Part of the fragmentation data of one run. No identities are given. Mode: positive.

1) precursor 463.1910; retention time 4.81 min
peaks <- data.frame(mz = c(110.1072, 125.0944, 141.0910, 149.0577, 171.0740, 172.0497, 173.0981, 195.0989, 201.0855, 214.1265, 231.1174, 233.0830, 237.1313, 241.1372, 245.1427, 247.1583, 249.0771, 251.1282, 253.1482, 255.1623, 271.1154, 273.1647, 275.1341, 277.1807, 314.1837, 347.1105, 355.1089, 361.2281, 409.2567, 432.2447, 443.2578, 443.2812, 461.0258, 461.1351, 461.2363, 463.1898),
  intensity = c(3, 3, 3, 3, 3, 3, 3, 3, 4, 3, 3, 4, 3, 6, 6, 3, 3, 4, 3, 3, 3, 4, 3, 3, 3, 13, 3, 4, 3, 3, 4, 6, 3, 3, 3, 100))

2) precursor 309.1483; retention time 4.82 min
peaks <- data.frame(mz = c(105.0353, 105.0839, 107.0909, 137.0104, 141.0780, 143.0315, 143.0745, 147.0454, 159.0898, 162.0643, 163.0862, 175.0964, 184.0945, 195.1446, 197.1217, 199.0765, 207.0788, 210.1395, 223.1537, 227.0661, 244.0694, 250.1349, 255.0922, 265.1875, 267.0886, 269.1892, 274.1837, 281.0172, 283.0085, 285.1050, 291.1936, 293.1929, 293.2205, 298.0956, 307.1515, 307.1916),
  intensity = c(30, 20, 25, 21, 17, 20, 25, 21, 19, 25, 21, 19, 20, 26, 19, 16, 20, 20, 30, 31, 17, 20, 23, 25, 24, 22, 16, 19, 25, 20, 100, 17, 51, 20, 16, 44))

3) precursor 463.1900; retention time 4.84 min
peaks <- data.frame(mz = c(89.0530, 105.0258, 107.0560, 119.0893, 123.0696, 159.1214, 171.0797, 177.1488, 191.0544, 196.9926, 201.1476, 221.1201, 223.1284, 233.0600, 243.0153, 243.0882, 251.1556, 253.1034, 261.1443, 269.1356, 285.1540, 291.1456, 293.2130, 301.0918, 339.6519, 343.2634, 347.0791, 391.1873, 419.1705, 425.2625, 429.2494, 444.2689, 445.2833, 460.3191, 461.2438, 463.1897),
  intensity = c(5, 6, 6, 8, 6, 8, 7, 5, 6, 6, 5, 5, 7, 5, 5, 10, 5, 5, 8, 5, 6, 7, 5, 5, 5, 7, 5, 5, 5, 8, 5, 6, 13, 5, 24, 100))

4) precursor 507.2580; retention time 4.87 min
peaks <- data.frame(mz = c(119.0879, 127.0656, 161.0582, 181.0944, 193.1160, 210.1523, 211.0985, 230.1996, 259.0805, 260.0951, 261.0437, 261.0642, 261.1073, 262.1081, 263.1635, 267.1526, 269.0969, 269.1353, 270.1359, 273.1576, 297.0811, 314.1290, 333.1503, 334.1614, 455.2641, 465.2229, 465.2628, 471.3448, 475.0912, 475.2729, 487.2878, 487.3244, 491.2658, 504.3008, 505.2798, 505.3511),
  intensity = c(6, 5, 6, 6, 11, 5, 5, 4, 5, 6, 7, 11, 100, 36, 6, 5, 7, 14, 7, 5, 5, 6, 6, 6, 5, 6, 4, 5, 4, 5, 5, 4, 6, 8, 17, 7))

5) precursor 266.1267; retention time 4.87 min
peaks <- data.frame(mz = c(89.0282, 96.0496, 99.0558, 123.0957, 123.1156, 125.0601, 135.0604, 137.0897, 149.0966, 151.1098, 152.0347, 163.0746, 181.1179, 189.1553, 191.0629, 207.0597, 209.0006, 217.0628, 219.0523, 247.1127, 248.1094, 249.1492, 249.1923, 250.1494, 251.2110, 251.7546),
  intensity = c(32, 41, 34, 8, 30, 53, 34, 28, 30, 31, 39, 100, 28, 14, 42, 45, 25, 14, 20, 29, 29, 29, 52, 33, 11, 15))

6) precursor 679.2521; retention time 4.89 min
peaks <- data.frame(mz = c(167.1081, 242.9631, 337.1012, 338.1034, 347.1905, 349.1931, 351.2193, 363.1848, 365.0526, 365.1301, 366.1051, 366.1427, 367.1730, 367.2251, 367.2537, 677.4061),
  intensity = c(5, 4, 39, 14, 5, 4, 6, 4, 10, 100, 7, 25, 7, 4, 4, 5))

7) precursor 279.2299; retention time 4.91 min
peaks <- data.frame(mz = c(95.0828, 105.0162, 107.0785, 109.0919, 115.0715, 121.1087, 127.0591, 127.1144, 135.1158, 139.0895, 149.0200, 149.0578, 157.1093, 159.1168, 167.1063, 169.0966, 199.1512, 201.1146, 209.1393, 209.1585, 219.1848, 233.1881, 233.2146, 234.2370, 235.1911, 243.1487, 243.1920, 244.2080, 245.2292, 261.1886, 261.2233, 262.1391, 263.1636, 268.0518, 277.1761, 279.2262),
  intensity = c(10, 11, 16, 10, 10, 11, 11, 31, 24, 9, 26, 15, 11, 10, 14, 15, 12, 14, 7, 7, 13, 7, 32, 24, 8, 16, 9, 12, 15, 7, 36, 15, 13, 10, 22, 100))

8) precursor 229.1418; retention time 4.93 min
peaks <- data.frame(mz = c(81.0731, 88.0811, 95.0822, 105.0324, 107.0874, 109.1017, 127.0536, 127.0704, 127.0880, 127.1106, 131.1035, 149.0130, 149.0568, 155.0698, 155.0997, 159.0668, 165.1633, 170.1879, 171.0945, 173.1198, 175.1208, 187.1509, 193.0715, 205.0140, 207.0366, 211.1059, 211.1262, 211.1679, 212.0920, 213.0909, 229.1425),
  intensity = c(9, 8, 9, 11, 7, 23, 4, 6, 5, 7, 7, 5, 14, 8, 20, 4, 6, 2, 3, 13, 6, 5, 4, 9, 8, 4, 3, 7, 4, 6, 100))

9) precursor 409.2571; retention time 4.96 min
peaks <- data.frame(mz = c(138.0398, 160.1133, 191.1382, 195.1003, 210.1250, 226.2129, 241.1866, 246.1265, 254.1335, 268.1606, 282.2448, 283.0404, 300.2520, 339.2327, 349.1524, 351.1688, 352.1586, 353.0458, 355.2738, 361.6889, 368.1370, 375.1837, 375.2048, 375.3035, 376.3332, 377.2025, 390.1370, 390.2113, 390.2370, 391.2657, 392.2400, 393.1713, 393.2300, 393.2671, 394.2909, 407.2058),
  intensity = c(53, 49, 38, 42, 79, 81, 36, 50, 39, 84, 49, 52, 51, 43, 38, 70, 39, 39, 58, 49, 38, 37, 51, 79, 50, 35, 45, 50, 38, 62, 40, 37, 59, 100, 41, 53))

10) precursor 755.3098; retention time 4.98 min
peaks <- data.frame(mz = c(95.0823, 165.0715, 171.0945, 179.1052, 195.1197, 207.1077, 235.1287, 237.1532, 246.0905, 253.1447, 257.1773, 268.1778, 272.1554, 285.1246, 303.1993, 323.1527, 335.1740, 344.0921, 363.1031, 394.2023, 395.1829, 411.2243, 411.2561, 415.1295, 425.2082, 455.1813, 516.2242, 567.3286, 575.2638, 635.2607, 636.2626, 695.2382, 695.2848, 696.3075, 753.4297, 755.3116),
  intensity = c(5, 7, 5, 5, 8, 5, 6, 6, 5, 12, 5, 5, 5, 5, 5, 5, 5, 5, 5, 5, 8, 6, 6, 6, 5, 9, 7, 5, 10, 23, 10, 10, 28, 8, 14, 100))

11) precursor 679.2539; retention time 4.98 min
peaks <- data.frame(mz = c(311.2159, 335.1683, 337.1038, 338.0981, 347.1041, 365.1332, 365.2201, 366.1396, 677.3696),
  intensity = c(4, 6, 53, 14, 4, 100, 4, 19, 6))

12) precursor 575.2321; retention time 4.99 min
peaks <- data.frame(mz = c(99.0596, 171.1051, 183.1067, 213.1089, 217.1516, 226.1528, 227.1212, 231.1171, 233.0819, 245.0600, 245.1329, 261.1086, 262.1141, 265.1998, 267.1565, 267.9733, 285.2175, 303.1376, 307.1769, 335.1762, 335.2207, 337.1034, 338.0865, 338.1157, 363.2608, 365.1363, 366.1017, 366.1338, 378.2238, 385.1843, 387.1503, 557.3352, 573.2863),
  intensity = c(4, 4, 5, 6, 7, 4, 6, 4, 5, 10, 4, 38, 8, 4, 6, 4, 4, 4, 4, 5, 7, 100, 6, 13, 4, 45, 5, 8, 6, 6, 4, 7, 7))

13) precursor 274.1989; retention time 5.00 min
peaks <- data.frame(mz = c(123.0732, 141.0615, 141.0882, 143.0909, 159.0815, 189.1047, 193.1268, 207.1320, 215.0156, 235.1702, 257.1776, 258.1969, 258.2893, 259.1478, 269.1072),
  intensity = c(15, 16, 100, 28, 13, 18, 8, 15, 4, 20, 49, 23, 5, 23, 15))

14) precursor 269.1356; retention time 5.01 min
peaks <- data.frame(mz = c(111.0841, 121.0984, 131.0898, 149.0562, 171.0660, 177.1261, 195.1370, 208.1391, 211.0874, 211.2136, 217.1022, 223.1725, 234.1611, 251.1576, 251.1947, 263.0805, 267.1462, 267.1888),
  intensity = c(67, 83, 63, 44, 81, 42, 36, 100, 42, 55, 46, 46, 64, 36, 65, 51, 37, 73))

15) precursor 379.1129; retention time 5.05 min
peaks <- data.frame(mz = c(119.0869, 125.0890, 149.0430, 150.0490, 151.0765, 167.1187, 168.1063, 179.1453, 183.1306, 185.1388, 189.1156, 196.1330, 200.1080, 201.1274, 215.1259, 227.1276, 231.1487, 237.0898, 270.1540, 278.2155, 285.0645, 295.1200, 318.2090, 329.1954, 331.2177, 341.2007, 343.2192, 345.2391, 359.2610, 360.2126, 373.1644, 376.2644, 377.1578, 377.2256, 377.3007, 379.1089),
  intensity = c(6, 10, 5, 6, 7, 9, 5, 10, 7, 5, 5, 5, 6, 7, 6, 8, 6, 5, 7, 7, 6, 7, 5, 6, 6, 7, 6, 6, 7, 4, 5, 5, 6, 6, 5, 100))

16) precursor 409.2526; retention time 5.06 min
peaks <- data.frame(mz = c(105.0117, 105.0322, 141.1004, 163.0708, 164.0797, 173.0972, 195.0643, 195.1082, 196.9967, 210.0808, 225.1059, 227.0841, 232.1710, 246.1509, 249.1079, 251.1078, 253.0913, 256.2148, 261.0876, 261.1070, 261.1478, 264.1136, 270.1073, 295.1660, 321.2305, 339.2211, 345.2355, 348.1349, 377.2634, 391.2684, 392.2390, 393.3343, 394.1572, 403.1812, 407.1052, 407.2766),
  intensity = c(68, 75, 55, 46, 58, 56, 45, 49, 58, 45, 48, 55, 50, 67, 47, 56, 54, 54, 100, 67, 76, 70, 63, 70, 44, 50, 55, 47, 53, 59, 57, 68, 78, 46, 57, 53))

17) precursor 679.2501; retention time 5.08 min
peaks <- data.frame(mz = c(319.2372, 333.2047, 335.2054, 337.1010, 338.1022, 363.1721, 365.1310, 366.0620, 366.1419, 367.1087, 367.1714, 383.2081, 387.2166),
  intensity = c(4, 4, 5, 67, 11, 4, 100, 5, 13, 5, 5, 5, 4))

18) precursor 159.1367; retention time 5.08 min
peaks <- data.frame(mz = c(83.0519, 89.0535, 103.0745, 117.0959, 139.1103, 159.1351),
  intensity = c(20, 34, 63, 7, 19, 100))

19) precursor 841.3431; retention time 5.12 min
peaks <- data.frame(mz = c(101.0628, 133.1008, 163.0802, 166.0734, 181.0942, 192.0798, 198.0915, 207.0979, 211.1254, 221.1238, 222.1252, 239.1457, 279.1818, 286.1068, 339.1266, 339.1834, 340.2047, 399.2196, 421.2054, 481.2198, 528.3025, 541.2587, 543.2868, 601.2495, 661.2706, 662.2974, 697.3234, 700.3423, 721.3137, 781.1724, 781.3279, 782.3247, 803.4929, 837.4052, 839.4026, 841.3481),
  intensity = c(4, 4, 3, 3, 3, 4, 4, 4, 3, 5, 4, 5, 8, 3, 3, 5, 4, 4, 4, 3, 3, 4, 3, 5, 9, 7, 3, 3, 11, 4, 26, 9, 3, 5, 3, 100))

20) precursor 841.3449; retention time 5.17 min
peaks <- data.frame(mz = c(121.0578, 165.0622, 167.0668, 167.0964, 177.1131, 183.1193, 193.1168, 195.0794, 195.1138, 221.1217, 245.1544, 249.1117, 249.1407, 279.1679, 311.1403, 321.1758, 339.1884, 371.1899, 413.1582, 421.1998, 422.1950, 481.2138, 526.2719, 539.3171, 541.2358, 541.2800, 601.2573, 602.2687, 719.3853, 721.1731, 721.2687, 721.3156, 781.3287, 782.3147, 825.4724, 841.3465),
  intensity = c(4, 3, 3, 3, 3, 3, 4, 3, 3, 4, 5, 3, 5, 8, 4, 5, 7, 3, 4, 3, 3, 3, 4, 3, 4, 5, 4, 7, 3, 5, 6, 3, 20, 4, 3, 100))

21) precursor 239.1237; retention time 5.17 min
peaks <- data.frame(mz = c(105.0353, 106.0242, 113.0965, 117.0924, 163.0145, 163.0324, 163.0762, 164.0817, 165.0187, 177.1578, 193.0554, 212.1127, 223.1598, 237.1541, 239.1228),
  intensity = c(27, 7, 5, 7, 5, 6, 100, 19, 5, 5, 5, 7, 4, 7, 7))

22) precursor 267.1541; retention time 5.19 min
peaks <- data.frame(mz = c(99.0469, 107.0877, 111.1171, 121.1067, 125.0748, 125.0991, 135.0819, 139.1151, 149.0928, 153.1277, 167.0813, 191.1781, 222.1869, 233.0530, 249.1755, 251.1772, 251.2067, 260.9738, 261.1066),
  intensity = c(17, 23, 27, 37, 44, 100, 32, 34, 31, 38, 30, 50, 32, 21, 35, 35, 28, 34, 12))

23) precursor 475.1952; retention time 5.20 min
peaks <- data.frame(mz = c(106.0409, 117.0875, 133.0838, 135.0806, 139.1152, 141.0833, 148.9467, 149.0202, 156.0897, 163.0291, 163.0730, 167.1130, 179.1023, 180.0992, 211.1263, 227.1238, 233.0803, 237.0723, 242.1562, 251.1728, 261.0876, 261.1140, 262.1132, 263.2114, 279.1144, 282.1331, 295.1172, 330.2253, 336.2334, 398.6771, 415.1866, 415.2286, 419.3423, 457.2555, 460.2291, 473.2315),
  intensity = c(13, 13, 19, 17, 15, 13, 15, 16, 13, 13, 100, 13, 14, 15, 14, 15, 24, 20, 16, 15, 16, 13, 14, 14, 13, 25, 21, 13, 14, 13, 22, 16, 15, 15, 12, 28))

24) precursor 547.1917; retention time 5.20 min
peaks <- data.frame(mz = c(95.0811, 111.0788, 133.0865, 143.0737, 158.1061, 163.0754, 164.0771, 170.1003, 199.0927, 213.1134, 233.0854, 234.0683, 255.1593, 263.1234, 275.1883, 295.1426, 299.1584, 300.1802, 336.9973, 337.1041, 337.2072, 337.2368, 338.1088, 338.2334, 345.1644, 357.2284, 359.2042, 371.2489, 407.2122, 495.2610, 522.0457, 527.2709, 544.3904, 545.2260, 545.3510, 545.3911),
  intensity = c(13, 12, 20, 10, 11, 14, 9, 10, 11, 11, 18, 11, 10, 17, 10, 14, 10, 10, 11, 100, 27, 19, 18, 13, 10, 18, 10, 11, 13, 10, 13, 26, 10, 14, 24, 19))

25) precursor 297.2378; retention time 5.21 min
peaks <- data.frame(mz = c(95.0896, 97.1036, 99.0805, 105.0641, 107.0896, 109.1056, 117.0490, 121.1056, 123.1168, 127.0990, 136.1078, 137.1395, 139.1093, 152.1242, 153.0889, 163.0675, 163.1142, 169.1138, 171.1168, 181.1550, 189.0690, 203.1271, 209.0753, 211.1561, 237.1526, 239.2369, 262.2229, 277.2303, 278.2053, 279.2336, 280.1844, 280.2359, 282.0738, 295.1827, 295.2184, 295.2413),
  intensity = c(9, 10, 9, 8, 15, 9, 13, 8, 11, 9, 8, 8, 9, 16, 18, 9, 8, 10, 9, 18, 12, 11, 8, 9, 10, 13, 10, 15, 16, 100, 9, 16, 9, 23, 19, 31))

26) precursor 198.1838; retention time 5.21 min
peaks <- data.frame(mz = c(95.0843, 113.0911, 121.1000, 137.0241, 167.1114, 176.0646, 179.1036, 181.0602, 198.1850),
  intensity = c(12, 14, 12, 14, 19, 19, 9, 15, 100))

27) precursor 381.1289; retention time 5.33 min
peaks <- data.frame(mz = c(74.9513, 111.0798, 127.1135, 166.8652, 177.1248, 179.1597, 195.1285, 203.1451, 205.1275, 209.0468, 240.1702, 253.2213, 256.0624, 275.0961, 281.1332, 289.1795, 295.0826, 300.9991, 305.2136, 313.1890, 335.1629, 337.1045, 343.1755, 345.1899, 348.2007, 356.1889, 361.2300, 363.2424, 364.1511, 364.2320, 365.2213, 365.2471, 379.1214, 379.2263, 379.2818, 381.1250),
  intensity = c(6, 8, 7, 7, 5, 11, 7, 8, 12, 10, 5, 5, 7, 8, 8, 6, 4, 7, 7, 5, 6, 8, 8, 13, 8, 14, 10, 6, 6, 6, 10, 11, 8, 10, 6, 100))

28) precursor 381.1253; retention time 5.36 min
peaks <- data.frame(mz = c(95.0848, 139.1131, 141.0551, 143.0718, 149.0666, 151.0941, 167.1097, 173.1164, 193.1229, 197.1425, 209.1233, 213.1424, 217.1044, 229.1371, 255.1289, 262.2228, 271.1729, 275.1616, 282.1863, 283.1395, 284.2916, 290.2134, 321.0714, 346.2575, 347.0816, 361.1920, 363.2181, 364.2404, 365.1820, 365.2272, 367.0230, 379.1183, 379.1902, 379.2260, 379.2523, 381.1244),
  intensity = c(8, 9, 7, 8, 10, 9, 20, 9, 10, 12, 9, 14, 8, 11, 10, 8, 8, 12, 9, 8, 22, 8, 8, 7, 9, 12, 23, 10, 10, 12, 8, 16, 15, 25, 13, 100))

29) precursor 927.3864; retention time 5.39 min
peaks <- data.frame(mz = c(167.0845, 169.0887, 179.0864, 183.1033, 186.0954, 228.9088, 258.1270, 259.9202, 274.1411, 295.1024, 305.1838, 322.1285, 337.2124, 371.1185, 416.2503, 507.2431, 567.2169, 567.2549, 569.3028, 607.1595, 613.2644, 613.3060, 627.2694, 628.2949, 687.2933, 688.2921, 748.7111, 791.9862, 807.3428, 809.3619, 867.3548, 868.3737, 871.3936, 923.0223, 924.0001, 927.3881),
  intensity = c(9, 7, 10, 11, 8, 11, 7, 8, 8, 8, 11, 12, 9, 8, 8, 13, 9, 11, 8, 8, 10, 11, 8, 8, 17, 8, 9, 8, 9, 12, 28, 15, 14, 41, 29, 100))

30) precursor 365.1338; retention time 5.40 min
peaks <- data.frame(mz = c(95.0891, 117.0646, 125.0845, 149.1745, 163.0640, 165.0908, 177.1277, 193.1226, 200.9821, 201.1595, 207.1499, 209.1208, 209.1579, 216.0288, 223.0971, 243.0986, 278.0997, 292.1772, 303.0770, 303.1835, 305.2137, 317.2700, 329.2499, 339.2188, 347.1717, 347.2191, 349.0238, 349.0970, 349.2279, 349.2858, 363.1170, 363.1602, 363.2138, 363.3329, 365.1308),
  intensity = c(7, 4, 3, 4, 4, 3, 4, 5, 3, 5, 3, 5, 3, 3, 2, 4, 4, 3, 4, 4, 6, 3, 3, 3, 4, 4, 2, 4, 13, 2, 3, 3, 9, 13, 100))

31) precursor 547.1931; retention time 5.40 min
peaks <- data.frame(mz = c(89.0524, 233.0722, 234.0872, 263.1026, 291.1171, 335.2099, 337.0999, 338.1021, 339.0966, 362.2055, 413.2843, 545.3411),
  intensity = c(5, 13, 8, 4, 5, 5, 100, 18, 4, 5, 5, 12))

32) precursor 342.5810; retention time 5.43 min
peaks <- data.frame(mz = c(97.1037, 105.0339, 106.0331, 147.1049, 149.0602, 163.0364, 163.0737, 164.0791, 166.0705, 172.1188, 173.0619, 173.1049, 175.0983, 206.9692, 207.1253, 213.1007, 220.9845, 236.9992, 238.9956, 240.0076, 251.1781, 262.0102, 265.0124, 271.2172, 281.2450, 283.0221, 284.0246, 285.0269, 286.0241, 287.0255, 311.2217, 324.2479, 324.2900, 325.2077, 325.2367, 340.1014),
  intensity = c(8, 100, 24, 7, 86, 9, 93, 34, 8, 7, 10, 10, 7, 7, 8, 9, 9, 9, 25, 20, 12, 14, 22, 7, 9, 68, 30, 15, 8, 13, 10, 8, 16, 7, 16, 9))

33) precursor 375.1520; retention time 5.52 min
peaks <- data.frame(mz = c(105.0411, 125.0881, 133.1059, 139.1132, 149.0263, 149.0582, 150.0625, 163.0699, 177.1040, 179.1396, 225.1778, 230.1391, 235.1289, 271.0714, 296.2349, 297.2333, 309.2430, 315.0947, 315.1292, 316.0999),
  intensity = c(5, 6, 4, 6, 12, 100, 19, 6, 5, 4, 8, 6, 6, 5, 5, 6, 6, 9, 5, 5))

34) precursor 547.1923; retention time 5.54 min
peaks <- data.frame(mz = c(191.1106, 215.1382, 231.1786, 233.0805, 235.1034, 276.1411, 283.1930, 285.0647, 337.0317, 337.1018, 338.1087, 339.1006, 355.1086, 486.1038, 486.2312, 523.2058, 527.3290, 529.3334, 544.3336, 545.3097, 545.3317),
  intensity = c(5, 5, 6, 11, 4, 5, 5, 4, 7, 100, 27, 10, 5, 4, 4, 5, 7, 4, 9, 7, 8))

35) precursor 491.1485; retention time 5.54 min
peaks <- data.frame(mz = c(105.0356, 109.0412, 129.0490, 142.1363, 145.1130, 150.0639, 160.9986, 161.0666, 163.1131, 174.0851, 189.1038, 191.0683, 198.0694, 204.1079, 205.1253, 216.0347, 237.0942, 245.0554, 249.1651, 256.1358, 262.8090, 263.0734, 267.0537, 273.0168, 285.0453, 307.0748, 334.0656, 345.0796, 359.2179, 371.0967, 435.3025, 455.2817, 475.0293, 475.0623, 488.3121, 489.2823),
  intensity = c(27, 25, 25, 31, 34, 31, 54, 33, 34, 35, 27, 25, 31, 28, 26, 30, 29, 31, 36, 25, 31, 25, 52, 26, 28, 31, 34, 36, 25, 27, 35, 36, 28, 29, 28, 100))

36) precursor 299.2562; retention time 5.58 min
peaks <- data.frame(mz = c(81.0559, 83.0891, 85.1083, 91.0541, 107.0789, 121.0902, 121.1067, 123.1132, 125.1301, 133.1006, 137.1326, 139.1465, 141.1254, 151.1474, 155.1305, 157.1153, 163.0750, 163.1132, 171.1296, 179.1387, 197.1444, 197.2056, 246.2363, 253.2442, 253.2630, 254.1976, 263.2361, 264.2318, 279.1808, 279.2360, 280.2290, 281.2265, 281.2479, 282.2489, 297.2011, 299.2533),
  intensity = c(11, 12, 9, 21, 18, 10, 9, 9, 8, 13, 12, 14, 8, 12, 8, 8, 9, 9, 8, 11, 8, 10, 11, 12, 9, 9, 18, 11, 10, 9, 8, 11, 18, 11, 8, 100))

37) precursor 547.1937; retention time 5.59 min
peaks <- data.frame(mz = c(95.0921, 99.0813, 105.0411, 179.1391, 189.1081, 214.1244, 229.1928, 233.0483, 233.0751, 234.0802, 245.2114, 297.1940, 337.0383, 337.1026, 337.2249, 338.1019, 339.0891, 339.2351, 346.7156, 351.1280, 375.2599, 530.3732, 544.1941, 545.3403),
  intensity = c(6, 6, 4, 5, 5, 5, 6, 4, 18, 5, 4, 5, 8, 100, 8, 29, 4, 10, 5, 5, 4, 5, 5, 12))

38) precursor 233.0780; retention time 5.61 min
peaks <- data.frame(mz = c(160.9910, 181.0498, 233.0778),
  intensity = c(4, 6, 100))

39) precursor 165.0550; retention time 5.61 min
peaks <- data.frame(mz = c(121.0282, 165.0540),
  intensity = c(21, 100))

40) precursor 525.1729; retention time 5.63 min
peaks <- data.frame(mz = c(119.0644, 147.1195, 148.1033, 149.0548, 179.0803, 184.0697, 190.1180, 193.1426, 203.1403, 215.1174, 220.0936, 228.1583, 237.1454, 266.1740, 267.1227, 273.1524, 295.2082, 296.2452, 305.0989, 315.1233, 337.1070, 351.1845, 361.2379, 363.2086, 373.2337, 387.2878, 403.1188, 403.1680, 412.2925, 468.2722, 489.2549, 505.3291, 522.3526, 523.2083, 523.3242, 525.1692),
  intensity = c(13, 9, 7, 14, 8, 9, 8, 10, 10, 10, 7, 10, 7, 10, 9, 8, 10, 7, 10, 8, 8, 8, 8, 7, 7, 10, 7, 12, 8, 8, 7, 12, 22, 9, 9, 100))

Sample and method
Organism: Homo sapiens
Acquired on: maXis
Method: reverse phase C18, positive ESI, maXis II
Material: skin swab
Clinical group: deceased
Treatment: decomposition of donor body outdoors
Extract: 80% methanol
Dataset: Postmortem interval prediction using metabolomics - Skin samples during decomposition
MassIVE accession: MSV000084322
